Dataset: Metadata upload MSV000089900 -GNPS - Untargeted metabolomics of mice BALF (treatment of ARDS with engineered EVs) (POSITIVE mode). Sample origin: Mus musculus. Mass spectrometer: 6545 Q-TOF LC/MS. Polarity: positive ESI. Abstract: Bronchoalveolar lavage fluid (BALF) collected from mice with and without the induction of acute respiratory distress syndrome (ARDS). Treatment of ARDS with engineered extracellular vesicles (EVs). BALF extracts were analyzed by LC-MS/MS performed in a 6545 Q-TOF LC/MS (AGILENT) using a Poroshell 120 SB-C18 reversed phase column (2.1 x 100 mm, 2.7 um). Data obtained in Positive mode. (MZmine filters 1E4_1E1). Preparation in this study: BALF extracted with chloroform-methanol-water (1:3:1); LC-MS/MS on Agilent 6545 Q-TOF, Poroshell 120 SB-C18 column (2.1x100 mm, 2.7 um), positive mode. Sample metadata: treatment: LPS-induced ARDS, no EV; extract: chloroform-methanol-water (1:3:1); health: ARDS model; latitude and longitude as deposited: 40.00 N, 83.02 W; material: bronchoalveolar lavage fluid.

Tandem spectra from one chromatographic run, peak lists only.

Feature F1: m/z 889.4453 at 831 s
peaks <- data.frame(Mz = c(615.280, 616.180, 616.764, 617.182, 825.115, 836.294, 861.766, 866.481, 867.839, 878.241, 887.165, 887.234, 887.652, 887.767, 889.448),
  ab = c(9, 126, 6, 18, 9, 21, 18, 19, 32, 12, 52, 16, 13, 23, 999))

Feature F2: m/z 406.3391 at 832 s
peaks <- data.frame(Mz = c(57.069, 144.074, 177.115, 190.125, 256.265, 282.257, 300.292, 301.295, 311.047, 344.309, 345.304, 352.096, 361.225, 388.318),
  ab = c(94, 99, 57, 55, 353, 90, 999, 108, 45, 275, 43, 45, 47, 229))

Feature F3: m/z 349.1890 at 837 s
peaks <- data.frame(Mz = c(95.085, 96.044, 125.091, 148.083, 149.118, 167.068, 187.026, 205.029, 216.936, 219.053, 233.125, 239.126, 243.088, 243.135, 245.155, 247.200, 255.154, 261.095, 271.154, 289.180, 299.152, 299.259, 300.150, 300.922, 317.160, 317.283, 331.271, 349.194),
  ab = c(195, 351, 159, 226, 112, 113, 95, 109, 114, 323, 226, 397, 158, 84, 102, 129, 378, 408, 155, 185, 372, 97, 143, 111, 999, 292, 98, 773))

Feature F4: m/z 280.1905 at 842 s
peaks <- data.frame(Mz = c(56.965, 74.931, 81.032, 82.944, 82.985, 93.072, 111.031, 188.913, 215.920, 217.165, 217.196, 230.950, 233.074, 233.103, 238.101, 245.891, 262.959, 263.158, 280.188),
  ab = c(187, 89, 149, 181, 13, 176, 86, 41, 265, 203, 28, 20, 277, 29, 36, 25, 79, 103, 999))

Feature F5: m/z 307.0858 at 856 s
peaks <- data.frame(Mz = c(64.006, 67.054, 160.991, 202.932, 205.015, 217.095, 249.183, 250.992, 251.022, 257.153, 258.992),
  ab = c(72, 87, 999, 58, 171, 115, 98, 64, 554, 126, 93))

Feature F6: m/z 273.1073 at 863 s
peaks <- data.frame(Mz = c(98.935, 105.073, 120.015, 160.979, 163.192, 208.833, 226.895, 227.197, 231.949, 240.881, 240.942, 240.965, 241.056, 249.913, 257.131, 257.188, 273.109),
  ab = c(7, 65, 8, 10, 18, 50, 71, 57, 21, 31, 59, 17, 51, 78, 74, 72, 999))

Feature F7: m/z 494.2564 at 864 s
peaks <- data.frame(Mz = c(80.050, 89.061, 119.085, 135.081),
  ab = c(999, 45, 379, 162))

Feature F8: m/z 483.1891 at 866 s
peaks <- data.frame(Mz = c(89.057, 102.067, 133.091, 134.088, 177.105, 211.102, 221.138, 241.112, 247.127, 265.159, 267.814, 316.849, 340.001, 349.110, 349.148, 368.221, 415.211, 430.760, 434.190, 434.679, 435.842, 441.950, 461.003, 465.004, 465.199, 469.255, 483.187),
  ab = c(21, 18, 11, 38, 7, 14, 9, 20, 31, 10, 31, 38, 37, 16, 9, 13, 19, 16, 30, 19, 40, 24, 39, 9, 6, 6, 999))

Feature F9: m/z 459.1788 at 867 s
peaks <- data.frame(Mz = c(119.086, 155.100, 185.782, 232.125, 253.083, 254.087, 267.097, 323.088, 323.123, 325.104, 390.351, 415.211, 423.082, 426.917, 427.056, 436.202, 441.196, 442.212, 442.252, 442.751, 443.750, 443.783, 456.671, 459.183),
  ab = c(102, 129, 185, 113, 105, 76, 89, 138, 28, 515, 210, 94, 35, 75, 29, 168, 151, 415, 76, 209, 228, 44, 26, 999))

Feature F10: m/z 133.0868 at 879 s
peaks <- data.frame(Mz = c(55.003, 56.943, 68.982, 86.954, 88.969, 96.989, 100.934, 101.008, 129.939),
  ab = c(45, 318, 999, 97, 91, 56, 140, 107, 50))

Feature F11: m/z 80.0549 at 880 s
peaks <- data.frame(Mz = c(58.042, 71.049, 73.030),
  ab = c(999, 175, 703))

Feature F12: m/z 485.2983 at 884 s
peaks <- data.frame(Mz = c(89.064, 133.087, 221.137, 236.145, 243.150, 250.162, 265.163, 309.190, 331.195, 353.220, 368.229, 383.048, 388.838, 397.241, 427.260, 434.444, 441.836, 443.515, 448.503, 452.513, 470.959, 479.427, 482.926, 483.061, 483.378, 483.700, 483.756, 485.298),
  ab = c(212, 295, 289, 196, 195, 197, 309, 318, 175, 181, 190, 194, 185, 236, 194, 190, 193, 190, 191, 187, 189, 190, 186, 194, 180, 203, 186, 999))

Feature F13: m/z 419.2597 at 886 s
peaks <- data.frame(Mz = c(73.066, 80.054, 102.070, 155.094, 177.110, 199.125, 215.136, 221.139, 243.154, 265.166, 267.183, 287.176, 302.823, 309.950, 315.697, 316.200, 316.853, 321.198, 331.209, 344.809, 345.872, 348.811, 353.223, 375.232, 386.734, 398.244, 404.747, 419.259),
  ab = c(122, 250, 193, 202, 227, 101, 132, 247, 918, 295, 140, 504, 144, 244, 250, 176, 121, 250, 795, 212, 106, 247, 490, 389, 135, 101, 248, 999))

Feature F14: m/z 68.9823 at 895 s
peaks <- data.frame(Mz = c(68.984, 69.034, 69.068, 69.114),
  ab = c(214, 999, 754, 46))

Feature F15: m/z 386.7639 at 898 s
peaks <- data.frame(Mz = c(81.072, 133.083, 135.083, 167.095, 191.139, 209.120, 257.152, 258.807, 295.196, 295.692, 310.043, 313.223, 314.222, 323.709, 331.298, 352.356, 355.069, 355.215, 368.908, 369.287, 370.276, 386.763),
  ab = c(26, 20, 30, 40, 39, 18, 76, 6, 47, 8, 14, 27, 24, 5, 8, 5, 7, 19, 12, 26, 8, 999))

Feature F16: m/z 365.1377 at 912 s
peaks <- data.frame(Mz = c(57.069, 151.095, 152.102, 165.125, 219.128, 279.215, 298.166, 332.938, 333.193, 333.232, 348.173, 348.320, 349.758, 350.365, 365.138),
  ab = c(18, 41, 23, 26, 12, 9, 22, 6, 146, 17, 22, 14, 10, 32, 999))

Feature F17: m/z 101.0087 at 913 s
peaks <- data.frame(Mz = c(57.019, 68.983, 96.988, 101.008),
  ab = c(117, 361, 19, 999))

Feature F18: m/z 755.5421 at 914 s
peaks <- data.frame(Mz = c(89.060, 146.981, 221.132, 243.148, 279.843, 289.158, 365.142, 518.831, 550.489, 578.426, 635.916, 646.735, 673.863, 702.748, 707.670, 740.086, 740.815, 749.620, 750.344, 751.943, 752.203, 755.543),
  ab = c(31, 18, 18, 31, 33, 34, 28, 34, 18, 20, 36, 17, 24, 54, 21, 24, 26, 50, 50, 55, 44, 999))

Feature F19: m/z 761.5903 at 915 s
peaks <- data.frame(Mz = c(133.087, 177.111, 185.080, 221.132, 485.800, 520.393, 540.648, 727.608, 739.152, 740.892, 741.633, 754.926, 755.111, 755.678, 759.549, 761.589),
  ab = c(26, 28, 21, 23, 21, 20, 24, 42, 16, 22, 16, 42, 46, 24, 31, 999))

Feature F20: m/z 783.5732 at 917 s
peaks <- data.frame(Mz = c(89.060, 184.073, 206.780, 441.274, 648.773, 713.739, 715.544, 724.304, 743.287, 758.575, 760.700, 763.204, 772.597, 774.662, 781.024, 782.070, 783.572),
  ab = c(43, 49, 42, 48, 26, 54, 42, 31, 54, 17, 19, 50, 55, 26, 53, 35, 999))

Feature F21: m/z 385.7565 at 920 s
peaks <- data.frame(Mz = c(124.084, 229.092, 257.149, 293.181, 293.801, 294.186, 295.191, 311.273, 313.221, 326.005, 339.947, 353.122, 353.200, 353.363, 354.741, 367.299, 369.741, 385.756),
  ab = c(37, 13, 21, 21, 8, 14, 55, 8, 21, 9, 5, 7, 23, 19, 5, 8, 21, 999))

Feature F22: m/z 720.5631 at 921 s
peaks <- data.frame(Mz = c(184.077, 210.120, 254.138, 436.716, 455.775, 542.712, 592.630, 592.790, 676.249, 688.085, 688.984, 689.191, 695.755, 696.743, 702.300, 704.076, 707.319, 714.859, 720.558),
  ab = c(7, 6, 9, 7, 7, 54, 39, 10, 21, 8, 7, 12, 50, 9, 8, 14, 55, 20, 999))

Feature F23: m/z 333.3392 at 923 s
peaks <- data.frame(Mz = c(58.065, 59.069, 91.055, 92.059, 240.270, 241.273, 333.338),
  ab = c(48, 8, 112, 52, 62, 152, 999))

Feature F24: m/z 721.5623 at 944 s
peaks <- data.frame(Mz = c(184.074, 185.075, 453.483, 721.558),
  ab = c(999, 87, 42, 107))

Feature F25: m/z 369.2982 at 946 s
peaks <- data.frame(Mz = c(95.085, 100.112, 117.069, 119.085, 120.085, 123.113, 135.116, 149.021, 165.129, 175.150, 189.000, 195.001, 201.055, 223.110, 238.069, 238.994, 239.824, 246.077, 271.134, 289.001, 305.147, 305.233, 306.224, 321.036, 337.133, 337.225, 338.234, 369.299),
  ab = c(19, 16, 27, 128, 15, 15, 11, 48, 15, 33, 40, 17, 55, 12, 31, 67, 11, 32, 26, 16, 23, 20, 15, 14, 36, 22, 22, 999))

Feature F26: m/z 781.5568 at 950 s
peaks <- data.frame(Mz = c(55.053, 301.144, 478.324, 503.492, 548.212, 576.509, 713.095, 722.497, 755.445, 756.181, 756.561, 757.539, 772.466, 772.871, 779.067, 781.556),
  ab = c(18, 14, 16, 10, 6, 5, 8, 13, 5, 5, 10, 10, 6, 6, 25, 999))

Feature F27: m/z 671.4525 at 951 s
peaks <- data.frame(Mz = c(79.054, 89.060, 133.086, 144.073, 279.167, 301.142, 393.299, 394.299),
  ab = c(43, 53, 59, 56, 65, 284, 999, 157))

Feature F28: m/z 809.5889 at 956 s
peaks <- data.frame(Mz = c(184.073, 303.221, 386.267, 419.397, 563.329, 611.546, 615.383, 751.506, 756.536, 756.573, 778.518, 804.413, 809.587),
  ab = c(27, 7, 5, 15, 25, 33, 9, 7, 20, 11, 15, 11, 999))

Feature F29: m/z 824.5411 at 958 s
peaks <- data.frame(Mz = c(83.010, 352.317, 357.159, 454.484, 478.333, 504.330, 697.479, 729.519, 756.049, 756.556, 757.542, 768.588, 774.902, 798.389, 801.746, 824.540),
  ab = c(5, 5, 5, 10, 6, 9, 17, 17, 17, 81, 16, 5, 10, 11, 17, 999))

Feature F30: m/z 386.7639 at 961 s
peaks <- data.frame(Mz = c(86.096, 125.078, 162.947, 167.045, 293.177, 294.185, 295.196, 296.197),
  ab = c(259, 52, 42, 44, 139, 191, 999, 235))
